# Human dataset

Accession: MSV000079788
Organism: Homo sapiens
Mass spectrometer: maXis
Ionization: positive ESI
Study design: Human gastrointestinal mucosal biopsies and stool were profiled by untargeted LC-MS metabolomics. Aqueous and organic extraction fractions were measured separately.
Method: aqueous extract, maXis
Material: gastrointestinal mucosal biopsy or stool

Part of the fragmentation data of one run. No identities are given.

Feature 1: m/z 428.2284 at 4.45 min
strong (>30%): 428.2291
medium (5-30%): 133.0865 144.0751 177.1101 425.7200
weak (<5%): 166.0870 173.1280 196.0847 218.0980 221.1358 375.1905 403.7070 425.2174 426.7237

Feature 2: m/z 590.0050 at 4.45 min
strong (>30%): 104.0522 120.0809 129.1009 130.0888 173.1287 185.0916 201.1216 213.0838 226.1522 228.1297 283.1755 344.1440 441.1989 528.3459

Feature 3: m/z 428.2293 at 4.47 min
strong (>30%): 428.2282
medium (5-30%): 133.0847 136.0594 144.0770 425.7261
weak (<5%): 120.0814 177.1101 178.1133 183.1477 189.0432 193.0624 208.0559 233.0703 331.1638

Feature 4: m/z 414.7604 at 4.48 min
strong (>30%): 102.0666 120.0788 133.0846 146.0912 177.1107
medium (5-30%): 124.0861 129.1001 131.0690 170.0599 199.1020 229.1551 243.1145 295.1915 347.1644

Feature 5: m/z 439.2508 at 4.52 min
strong (>30%): 102.0662 124.0795 133.0848 144.0743 177.1113
medium (5-30%): 110.0693 120.0769 129.1014 131.0688 213.1648 221.1374 392.1945 419.2184 435.2126

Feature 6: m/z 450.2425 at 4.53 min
strong (>30%): 450.2422
medium (5-30%): 110.0720 120.0788 129.1011 133.0842 143.0823 144.0758 147.1124 177.1100 201.1220 213.0855 447.7374
weak (<5%): 226.1522 448.2390

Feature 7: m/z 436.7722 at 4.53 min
strong (>30%): 102.0668 133.0847 177.1111
medium (5-30%): 124.0791 131.0716 144.0744 155.0986 166.0888 168.1056 175.0960 178.1140 187.1454 221.1372 331.1702

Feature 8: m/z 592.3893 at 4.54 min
strong (>30%): 110.0692 129.1008 141.1006 155.0806 177.1108 187.1058 201.1231 213.0863 215.1035 226.1162 226.1516 229.1171
medium (5-30%): 117.0890 133.0849

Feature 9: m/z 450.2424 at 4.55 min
strong (>30%): 450.2424
medium (5-30%): 110.0721 120.0792 129.1008 133.0847 177.1108 183.1102 185.0898 201.1220 213.0858 221.1351 447.2322 447.7343
weak (<5%): 144.0759

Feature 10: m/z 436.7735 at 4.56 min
strong (>30%): 133.0849 177.1120
medium (5-30%): 102.0675 117.0871 124.0792 129.1006 144.0733 146.0921 155.1004 166.0905 185.1626 217.1330 221.1385 375.2006

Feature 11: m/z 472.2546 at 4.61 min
strong (>30%): 472.2548
medium (5-30%): 133.0852 144.0747 177.1108 469.2476 469.7480
weak (<5%): 134.0883 159.0895 166.0869 221.1360 287.1470 435.2201 447.2357 470.2495

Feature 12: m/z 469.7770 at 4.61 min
strong (>30%): 133.0850 144.0759 166.0886 177.1103
medium (5-30%): 102.0668 124.0783 188.1004 189.0415 196.0838 221.1358 233.0690 240.1088 251.0760 284.1328

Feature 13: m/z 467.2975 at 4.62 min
strong (>30%): 133.0848 144.0753 177.1107
medium (5-30%): 102.0681 111.0725 124.0787 155.0986 166.0874 188.1028 196.0836 218.0974 221.1359 233.0679 447.2305

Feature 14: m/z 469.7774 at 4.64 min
strong (>30%): 133.0844 144.0751 166.0889 177.1102 262.1233
medium (5-30%): 189.0438 233.0680 240.1097 277.0934 309.1967 375.1957 437.2279 447.2366 453.1949

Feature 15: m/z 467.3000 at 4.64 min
strong (>30%): 129.1014 133.0840 177.1111 287.1499
medium (5-30%): 166.0881 186.0971 201.1199 213.0834 218.0970 240.1122 251.0779 447.2383 447.7420 454.2642

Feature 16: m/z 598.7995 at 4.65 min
strong (>30%): 104.0528 120.0786 129.1010 155.0788 187.1066 213.0850 215.0987 226.1550 244.1658
medium (5-30%): 110.0694 127.0844 201.1213 245.1689 329.1507

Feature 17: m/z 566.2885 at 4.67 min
strong (>30%): 110.0697 120.0798 129.1019 156.0773 173.1284 185.0906 201.1220 209.0997 213.0859 218.1329 221.1234 223.1530 226.1529 227.1030

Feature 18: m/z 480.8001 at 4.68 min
strong (>30%): 133.0848 177.1104
medium (5-30%): 102.0665 124.0795 131.0690 134.0879 144.0758 146.0910 155.0983 166.0883 175.0969 221.1363 435.2144 479.2426

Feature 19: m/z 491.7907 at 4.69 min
strong (>30%): 133.0849 144.0756 166.0890 177.1111 221.1367
medium (5-30%): 102.0669 134.0894 188.1014 196.0853 233.0694 262.1237 277.0950 391.1915 469.2450

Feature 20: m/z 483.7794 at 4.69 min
strong (>30%): 133.0848 144.0755 177.1101
medium (5-30%): 102.0668 124.0794 131.0689 134.0876 155.0989 166.0875 178.1128 188.1021 221.1363 375.1968 435.2202

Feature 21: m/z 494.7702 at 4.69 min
strong (>30%): 494.7696
medium (5-30%): 133.0850 144.0754 166.0890 177.1105 221.1360 491.7605 492.2584
weak (<5%): 134.0876 178.1111 188.1028 196.0852 419.2230 493.2513

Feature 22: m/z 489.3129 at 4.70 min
strong (>30%): 133.0840 177.1111
medium (5-30%): 102.0665 120.0785 124.0782 144.0752 155.0988 166.0894 188.1016 221.1376 233.0688 240.1109 277.0960 419.2202

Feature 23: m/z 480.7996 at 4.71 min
strong (>30%): 102.0673 133.0845 177.1117
medium (5-30%): 124.0786 129.0663 129.1008 132.0804 155.0976 166.0880 183.1125 215.0961 221.1371 287.1455 419.2287

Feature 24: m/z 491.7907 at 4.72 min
strong (>30%): 110.0713 120.0791 129.1017 133.0836 134.0882 136.0746 144.0743 155.0964 166.0878 177.1134 188.0983 201.1205 262.1227
medium (5-30%): 213.0874

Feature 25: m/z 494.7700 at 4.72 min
strong (>30%): 110.0712 120.0796 129.1004 494.7694
medium (5-30%): 132.0850 133.0867 177.1084 199.1069 213.0872 226.1543 229.1244 285.1799 428.1924 491.7610

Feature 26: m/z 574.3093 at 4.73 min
strong (>30%): 110.0699 129.1016 159.0903 166.0591 187.1060 220.1103 237.1327
medium (5-30%): 120.0792 141.0991 186.1219 201.1225 209.1361 213.0835 267.1786

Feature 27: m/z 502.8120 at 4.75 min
strong (>30%): 133.0848 177.1103
medium (5-30%): 102.0665 124.0782 134.0879 144.0745 146.0921 155.0975 166.0885 168.1031 175.0924 178.1127 221.1369 287.1436

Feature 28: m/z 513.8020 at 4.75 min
strong (>30%): 133.0851 144.0756 166.0883 177.1110
medium (5-30%): 102.0667 134.0891 155.0972 178.1148 188.1031 221.1370 233.0668 277.0945 309.1862 463.2483

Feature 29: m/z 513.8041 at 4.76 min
strong (>30%): 133.0847 144.0759 177.1106
medium (5-30%): 102.0677 124.0794 146.0919 155.0975 166.0883 178.1134 221.1367 233.0690 243.1172 277.0930 491.2577

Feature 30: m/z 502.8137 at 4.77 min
strong (>30%): 133.0849 177.1108
medium (5-30%): 102.0673 111.0725 124.0779 134.0887 144.0753 146.0917 155.0975 166.0882 221.1344 261.1302 375.1998 419.2231

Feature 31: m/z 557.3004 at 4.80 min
strong (>30%): 110.0715 120.0804 129.1010 155.0796 171.1130 201.1259
medium (5-30%): 121.0832 130.0844 181.1030 185.1635 207.1117 209.0994 227.1017 270.1096

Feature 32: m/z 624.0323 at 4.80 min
strong (>30%): 622.0292
medium (5-30%): 477.9875 540.0049
weak (<5%): 393.9686

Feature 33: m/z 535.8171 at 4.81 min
strong (>30%): 133.0852 144.0753 177.1105
medium (5-30%): 102.0664 124.0797 134.0889 155.0986 166.0891 178.1138 188.1022 210.1144 221.1370 287.1480 419.2206

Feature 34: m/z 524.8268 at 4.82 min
strong (>30%): 133.0851 155.0975 177.1112
medium (5-30%): 102.0664 111.0709 124.0802 134.0888 144.0747 146.0925 166.0890 175.0961 178.1157 221.1369 331.1692

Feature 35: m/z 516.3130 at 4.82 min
strong (>30%): 102.0669 133.0848 177.1113
medium (5-30%): 111.0721 113.0597 120.0775 124.0801 129.1010 131.0702 134.0889 146.0929 155.0978
weak (<5%): 115.0843 178.1119

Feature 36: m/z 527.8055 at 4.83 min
strong (>30%): 133.0854 144.0753 177.1107
medium (5-30%): 102.0670 124.0784 129.1009 134.0863 146.0919 155.0980 166.0880 188.1018 221.1371 331.1743 525.2887

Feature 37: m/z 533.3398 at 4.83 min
strong (>30%): 133.0848 144.0751 177.1110 221.1377
medium (5-30%): 102.0669 124.0805 146.0929 155.0979 166.0888 175.0978 188.1028 196.0838 240.1093 513.2721

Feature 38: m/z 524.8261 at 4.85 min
strong (>30%): 133.0851 144.0761 177.1097
medium (5-30%): 102.0677 110.0685 124.0816 129.1014 131.0684 187.1092 201.1225 221.1363 419.2411 507.2699 523.2726

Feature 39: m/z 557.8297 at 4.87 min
strong (>30%): 133.0842 144.0759 166.0893 177.1108 188.1007
medium (5-30%): 102.0671 129.1012 134.0887 155.0965 175.0933 210.1156 221.1362 265.1611 309.1909

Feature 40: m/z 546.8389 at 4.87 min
strong (>30%): 133.0848 177.1109
medium (5-30%): 102.0668 111.0720 124.0797 129.0983 134.0872 144.0760 146.0936 155.0970 166.0869 168.1028 175.0951 221.1361

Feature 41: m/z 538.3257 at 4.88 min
strong (>30%): 102.0669 133.0850 177.1103
medium (5-30%): 111.0723 113.0592 117.0866 124.0800 131.0689 134.0889 146.0935 155.0976 168.1094 221.1349
weak (<5%): 185.0897

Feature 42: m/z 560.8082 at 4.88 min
strong (>30%): 560.8098
medium (5-30%): 133.0847 144.0760 166.0887 177.1109
weak (<5%): 129.1000 134.0888 178.1142 188.1012 210.1129 221.1379 557.2930 557.8002 558.3051

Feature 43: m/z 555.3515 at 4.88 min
strong (>30%): 133.0850 144.0756 177.1106
medium (5-30%): 102.0679 124.0797 131.0695 134.0879 146.0932 155.0983 166.0891 178.1152 188.1021 210.1125 221.1357

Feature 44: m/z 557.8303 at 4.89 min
strong (>30%): 133.0850 144.0765 177.1107
medium (5-30%): 102.0659 124.0816 129.1016 134.0885 155.0972 166.0878 188.1021 201.1165 221.1363 232.1246 265.1654

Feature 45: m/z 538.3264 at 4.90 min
strong (>30%): 102.0668 133.0848
medium (5-30%): 89.0589 110.0720 111.0717 117.0877 120.0820 124.0799 129.0984 146.0929 155.0969 177.1104 187.1080 221.1377

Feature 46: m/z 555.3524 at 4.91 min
strong (>30%): 133.0853 144.0759 177.1111
medium (5-30%): 110.0705 129.1008 131.0676 155.0780 155.0980 166.0879 201.1234 213.0850 221.1385 277.0916 359.1730

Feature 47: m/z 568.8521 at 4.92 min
strong (>30%): 133.0846 177.1111
medium (5-30%): 102.0671 124.0794 129.1015 144.0759 146.0915 155.0987 166.0897 168.1050 175.0969 178.1184 199.1219 221.1364

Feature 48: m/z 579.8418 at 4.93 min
strong (>30%): 133.0850 144.0764 166.0892 177.1109
medium (5-30%): 102.0677 110.0698 134.0873 155.0980 175.0941 178.1145 188.1014 221.1378 265.1609 309.1856

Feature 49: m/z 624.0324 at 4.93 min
strong (>30%): 622.0291
medium (5-30%): 540.0052
weak (<5%): 477.9875

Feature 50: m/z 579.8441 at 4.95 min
strong (>30%): 133.0848 144.0759 177.1102
medium (5-30%): 102.0673 131.0689 134.0883 166.0889 175.0964 178.1140 188.1022 210.1146 221.1367 265.1603 569.3147

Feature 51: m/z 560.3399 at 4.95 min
strong (>30%): 102.0669 124.0794 133.0850 177.1107
medium (5-30%): 110.0685 111.0711 120.0800 134.0884 146.0915 155.0974 168.1036 175.0940 221.1350
weak (<5%): 129.1002

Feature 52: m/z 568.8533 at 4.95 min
strong (>30%): 133.0849 144.0758 177.1110
medium (5-30%): 102.0666 124.0796 129.1005 131.0700 134.0876 146.0917 155.0973 166.0899 188.1012 221.1366 419.2185

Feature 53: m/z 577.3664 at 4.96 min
strong (>30%): 133.0852 144.0764 177.1112
medium (5-30%): 102.0667 120.0816 124.0782 129.1003 134.0901 155.0982 166.0887 175.0961 188.1007 221.1379 265.1618

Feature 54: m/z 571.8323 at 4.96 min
strong (>30%): 133.0852 144.0764 177.1113
medium (5-30%): 102.0661 120.0796 124.0792 129.1011 131.0692 166.0877 178.1163 201.1216 221.1367 226.1538 265.1629

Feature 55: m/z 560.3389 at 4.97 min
strong (>30%): 102.0661 124.0771 133.0846
medium (5-30%): 104.0532 120.0795 129.1007 131.0698 136.0738 155.0837 155.1015 171.0743 177.1086 177.1316 247.0806

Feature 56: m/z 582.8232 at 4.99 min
strong (>30%): 102.0667 133.0850 177.1114
medium (5-30%): 124.0790 131.0708 134.0867 146.0916 155.0979 168.1037 175.0934 176.0996 199.1198 221.1379 582.8194

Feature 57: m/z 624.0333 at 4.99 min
strong (>30%): 622.0290
medium (5-30%): 477.9875 540.0051

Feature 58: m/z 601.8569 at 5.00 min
strong (>30%): 133.0848 144.0756 166.0885 177.1103
medium (5-30%): 102.0670 124.0802 131.0700 134.0883 155.0975 178.1151 188.1008 199.1234 221.1372 265.1617

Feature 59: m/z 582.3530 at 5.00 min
strong (>30%): 102.0671 133.0850 177.1112
medium (5-30%): 111.0716 124.0796 134.0868 146.0915 155.0979 175.0971 221.1384
weak (<5%): 113.0588 120.0778 131.0678

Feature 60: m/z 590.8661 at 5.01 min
strong (>30%): 133.0851 177.1104
medium (5-30%): 102.0662 124.0802 134.0881 144.0760 146.0929 155.0984 166.0878 175.0951 178.1137 188.1011 199.1230 221.1365

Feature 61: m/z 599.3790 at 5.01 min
strong (>30%): 133.0852 144.0758 166.0882 177.1111
medium (5-30%): 102.0660 124.0809 134.0880 155.0964 175.0939 178.1143 188.1022 210.1157 221.1369 265.1617

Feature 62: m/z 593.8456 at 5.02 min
strong (>30%): 133.0848 144.0761 177.1107
medium (5-30%): 102.0674 122.0628 129.1003 134.0893 155.0967 166.0887 221.1356 243.1236 265.1602 375.1996 435.2169

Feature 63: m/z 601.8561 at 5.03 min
strong (>30%): 129.1008 133.0850 144.0756 177.1109
medium (5-30%): 120.0795 122.0632 124.0800 134.0919 136.0722 166.0877 178.1130 188.1005 210.1128 221.1375

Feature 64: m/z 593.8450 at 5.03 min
strong (>30%): 102.0665 113.0585 129.1036 130.0634 133.0847 144.0765 177.1114 188.0995 201.1195 226.1528 229.1488
medium (5-30%): 120.0795 213.0839 267.1165

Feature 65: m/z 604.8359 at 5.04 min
strong (>30%): 102.0669 133.0848 177.1116
medium (5-30%): 120.0804 124.0795 131.0685 134.0878 146.0925 155.0972 175.0949 178.1140 221.1356 604.8347
weak (<5%): 161.1227

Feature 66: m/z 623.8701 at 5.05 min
strong (>30%): 622.0292
medium (5-30%): 133.0852 177.1107 540.0053
weak (<5%): 144.0760 166.0893 477.9880 558.0156

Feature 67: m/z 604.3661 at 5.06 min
strong (>30%): 102.0664 133.0853 177.1106
medium (5-30%): 124.0788 134.0897 146.0920 155.0970 175.0959 178.1151 199.1234
weak (<5%): 221.1371

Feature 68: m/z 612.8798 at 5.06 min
strong (>30%): 133.0850 177.1104
medium (5-30%): 102.0663 124.0793 131.0695 134.0887 144.0754 146.0917 155.0977 166.0894 175.0946 188.1035 199.1252 221.1358

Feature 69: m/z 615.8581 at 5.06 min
strong (>30%): 133.0849 144.0759 177.1111
medium (5-30%): 102.0655 117.0894 124.0796 134.0894 155.0980 166.0886 175.0939 178.1139 188.1028 221.1360 265.1614

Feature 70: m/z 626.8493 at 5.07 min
strong (>30%): 626.8490
medium (5-30%): 133.0849 144.0753 166.0874 177.1107 188.1007 221.1353 623.0315 623.8390 624.0306
weak (<5%): 210.1152 331.1681 623.3384 624.3424

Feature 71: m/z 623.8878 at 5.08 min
strong (>30%): 622.0478
medium (5-30%): 540.0217
weak (<5%): 478.0019

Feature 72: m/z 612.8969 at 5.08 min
strong (>30%): 133.0887 177.1149
medium (5-30%): 102.0704 124.0844 142.0962 144.0816 155.1008 159.0932 166.0922 177.0331 181.0688 221.1453 226.1619 229.1195

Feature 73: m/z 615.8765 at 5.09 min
strong (>30%): 133.0889 177.1169
medium (5-30%): 120.0807 124.0819 129.1034 144.0817 155.0973 166.0914 185.0962 187.1080 187.1461 188.1053 227.1048 312.1584

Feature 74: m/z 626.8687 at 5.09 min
strong (>30%): 133.0884 177.1158 624.0511
medium (5-30%): 102.0697 124.0826 146.0965 155.1012 168.1100 178.1191 199.1290 221.1453 623.0491 625.0529 626.8692

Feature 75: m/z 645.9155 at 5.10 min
strong (>30%): 133.0915 144.0830 166.0976 177.1199
medium (5-30%): 102.0714 124.0856 131.0750 134.0943 155.1062 188.1106 199.1325 210.1248 221.1478 265.1752

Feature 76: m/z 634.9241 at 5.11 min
strong (>30%): 133.0916 177.1198
medium (5-30%): 102.0713 124.0868 131.0756 134.0943 144.0830 146.1009 155.1054 166.0976 175.1048 188.1124 199.1335 221.1482

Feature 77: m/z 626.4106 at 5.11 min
strong (>30%): 102.0718 133.0914 177.1196 623.0626
medium (5-30%): 124.0866 129.1083 131.0764 146.1002 155.1049 168.1141 199.1344 221.1473 541.0335 624.0629

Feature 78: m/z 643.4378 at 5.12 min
strong (>30%): 133.0918 144.0827 177.1198
medium (5-30%): 102.0714 134.0954 146.0972 155.1048 166.0976 175.1024 188.1093 199.1355 221.1488 254.1537 265.1761

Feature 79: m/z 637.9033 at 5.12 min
strong (>30%): 133.0918 166.0966 177.1205
medium (5-30%): 102.0716 124.0859 129.1066 134.0933 144.0835 155.1034 178.1221 188.1116 210.1263 221.1471 265.1752

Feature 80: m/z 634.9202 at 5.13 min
strong (>30%): 129.1061 133.0911 144.0818 177.1188
medium (5-30%): 102.0709 110.0740 120.0835 155.1042 166.0970 187.1138 201.1321 221.1447 226.1636 498.3211

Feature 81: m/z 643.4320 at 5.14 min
strong (>30%): 133.0913 144.0812 155.0870 166.0960 177.1208
medium (5-30%): 98.0279 127.0877 175.1034 188.1090 200.1459 201.1311 213.0929 226.1634 536.2971

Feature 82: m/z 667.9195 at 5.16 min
strong (>30%): 133.0898 144.0807 166.0946 177.1170 188.1079 221.1451
medium (5-30%): 102.0698 124.0832 134.0928 155.1045 178.1201 199.1308 210.1224 622.0477

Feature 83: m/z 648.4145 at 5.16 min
strong (>30%): 102.0700 124.0846 133.0895 177.1172
medium (5-30%): 110.0735 111.0753 117.0953 129.1068 146.0978 155.1017 168.1130 175.0999 178.1187 221.1440

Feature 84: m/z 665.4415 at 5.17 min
strong (>30%): 133.0894 177.1172 622.0459
medium (5-30%): 102.0705 124.0836 131.0747 144.0804 155.1036 166.0943 178.1210 188.1085 210.1229 221.1444 623.0484

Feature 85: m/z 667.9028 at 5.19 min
strong (>30%): 124.0804 133.0865 177.1126
medium (5-30%): 102.0680 134.0893 144.0754 146.0943 155.0990 168.1080 175.1002 178.1181 201.1242 221.1398 622.0341

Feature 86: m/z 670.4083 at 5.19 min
strong (>30%): 102.0675 133.0864 155.0994 177.1126
medium (5-30%): 111.0744 124.0805 131.0704 134.0895 146.0939 168.1072 175.0964 199.1260 221.1412
weak (<5%): 201.1193

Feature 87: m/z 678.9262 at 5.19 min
strong (>30%): 133.0869 177.1129
medium (5-30%): 102.0674 124.0810 131.0702 134.0899 144.0770 146.0935 155.0995 166.0905 175.0970 188.1046 221.1396 309.1909

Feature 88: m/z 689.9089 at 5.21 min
strong (>30%): 133.0850 144.0757 166.0889 177.1107
medium (5-30%): 102.0663 124.0786 129.1020 134.0888 155.0971 175.0956 188.1006 210.1164 221.1366 265.1639

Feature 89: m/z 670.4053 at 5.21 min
strong (>30%): 102.0666 124.0793 133.0846 177.1104
medium (5-30%): 111.0722 129.0991 134.0858 146.0917 155.0950 175.0952 178.1126 199.1213 226.1514 622.0264

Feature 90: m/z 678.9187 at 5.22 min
strong (>30%): 133.0847 177.1106
medium (5-30%): 102.0663 124.0791 129.1018 144.0755 146.0930 155.0963 166.0881 178.1118 188.1011 201.1234 210.1149 221.1359

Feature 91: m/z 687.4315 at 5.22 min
strong (>30%): 102.0657 133.0849 144.0745 166.0878 177.1099
medium (5-30%): 124.0790 129.1015 155.0978 188.1008 199.1215 210.1170 221.1368 226.1191 243.1483
